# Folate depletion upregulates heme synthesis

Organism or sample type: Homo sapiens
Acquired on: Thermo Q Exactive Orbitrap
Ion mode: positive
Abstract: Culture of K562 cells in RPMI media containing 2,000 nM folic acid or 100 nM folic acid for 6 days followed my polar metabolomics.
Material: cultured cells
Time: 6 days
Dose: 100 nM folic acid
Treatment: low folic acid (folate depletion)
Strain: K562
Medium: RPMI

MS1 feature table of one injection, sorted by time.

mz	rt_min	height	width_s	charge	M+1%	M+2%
504.176	8.81	1.2e5	11	-	-	-
258.133	8.85	7.0e5	13	-	-	-
191.067	8.85	6.1e5	19	-	-	-
768.122	8.85	6.0e5	15	-	-	-
129.060	8.85	4.6e5	13	-	-	-
135.096	8.85	4.3e5	13	-	-	-
445.163	8.85	3.9e5	15	-	-	-
71.073	8.85	2.9e5	13	-	-	-
405.210	8.85	2.5e5	11	-	-	-
115.050	8.85	1.6e5	9	-	-	-
141.030	8.85	1.6e5	13	-	-	-
133.063	8.88	4.3e5	13	-	-	-
242.066	8.88	2.6e5	22	-	-	-
170.129	8.88	2.2e5	30	-	-	-
129.071	8.92	1.2e6	13	-	-	-
129.070	8.92	9.0e5	13	-	-	-
201.051	8.92	5.8e5	19	-	-	-
143.045	8.92	5.6e5	15	-	-	-
94.062	8.92	4.0e5	13	-	-	-
129.027	8.92	3.5e5	9	-	-	-
159.014	8.92	2.3e5	11	-	-	-
209.017	8.92	2.0e5	11	-	-	-
129.076	8.92	1.7e5	9	-	-	-
232.092	8.92	1.6e5	9	-	-	-
119.086	8.92	1.5e5	13	-	-	-
130.063	8.96	1.2e6	13	-	-	-
131.070	8.96	7.0e5	15	-	-	-
340.154	8.96	5.4e5	13	-	-	-
347.072	8.96	3.8e5	11	-	-	-
186.106	8.96	3.7e5	15	-	-	-
177.051	8.96	2.8e5	13	-	-	-
193.083	8.96	1.8e5	11	-	-	-
125.035	8.96	1.6e5	11	-	-	-
187.127	8.96	1.3e5	13	-	-	-
225.040	8.96	1.3e5	11	-	-	-
113.035	8.96	1.2e5	13	-	-	-
234.185	8.96	1.2e5	11	-	-	-
307.026	8.99	8.0e5	9	1	4	-
277.103	8.99	7.7e5	19	-	-	-
191.049	8.99	6.3e5	11	-	-	-
155.045	8.99	5.1e5	11	-	-	-
302.071	8.99	4.1e5	17	-	-	-
217.130	8.99	4.0e5	9	-	-	-
129.075	8.99	3.3e5	9	-	-	-
213.048	8.99	3.2e5	9	-	-	-
142.087	8.99	3.2e5	13	-	-	-
169.025	8.99	2.7e5	15	-	-	-
284.080	8.99	2.2e5	15	-	-	-
361.077	8.99	2.1e5	13	-	-	-
145.050	8.99	1.9e5	13	-	-	-
264.108	8.99	1.8e5	9	-	-	-
148.061	8.99	1.5e5	11	-	-	-
158.081	8.99	1.4e5	9	-	-	-
172.024	8.99	1.4e5	15	-	-	-
140.002	8.99	1.3e5	13	-	-	-
391.102	9.03	1.3e6	9	1	15	-
230.186	9.03	1.3e6	15	1	10	-
234.077	9.03	1.2e6	9	-	-	-
129.139	9.03	8.1e5	9	-	-	-
263.074	9.03	6.2e5	6	-	-	-
358.047	9.03	5.9e5	9	-	-	-
72.081	9.03	4.6e5	17	-	-	-
380.083	9.03	4.5e5	13	-	-	-
222.097	9.03	4.1e5	13	-	-	-
386.147	9.03	3.8e5	13	-	-	-
179.049	9.03	3.4e5	11	-	-	-
119.045	9.03	3.2e5	11	-	-	-
173.056	9.03	2.9e5	17	-	-	-
335.095	9.03	2.6e5	11	-	-	-
162.076	9.03	2.2e5	15	-	-	-
283.104	9.03	2.1e5	9	-	-	-
250.051	9.03	2.0e5	9	-	-	-
204.087	9.03	1.9e5	17	-	-	-
261.109	9.03	1.8e5	13	-	-	-
228.232	9.03	1.4e5	17	-	-	-
244.166	9.03	1.4e5	11	-	-	-
158.154	9.03	1.3e5	13	-	-	-
247.093	9.03	1.3e5	9	-	-	-
388.049	9.03	1.2e5	9	-	-	-
189.087	9.03	1.2e5	11	-	-	-
237.197	9.03	1.1e5	13	-	-	-
385.038	9.03	1.1e5	9	-	-	-
131.118	9.03	1.1e5	15	-	-	-
98.975	9.03	1.0e5	13	-	-	-
139.123	9.03	9.4e4	11	-	-	-
184.108	9.06	5.1e5	17	-	-	-
258.061	9.06	4.4e5	13	-	-	-
176.092	9.06	3.5e5	11	-	-	-
259.093	9.06	3.2e5	13	-	-	-
194.103	9.06	3.2e5	11	-	-	-
217.046	9.06	2.5e5	9	-	-	-
89.107	9.06	2.4e5	13	-	-	-
331.030	9.06	2.0e5	9	-	-	-
194.118	9.06	1.9e5	19	-	-	-
81.034	9.06	1.8e5	9	-	-	-
377.203	9.06	1.6e5	9	-	-	-
203.223	9.06	1.6e5	9	-	-	-
127.039	9.06	1.4e5	11	-	-	-
331.066	9.06	1.3e5	9	-	-	-
226.181	9.06	1.3e5	11	-	-	-
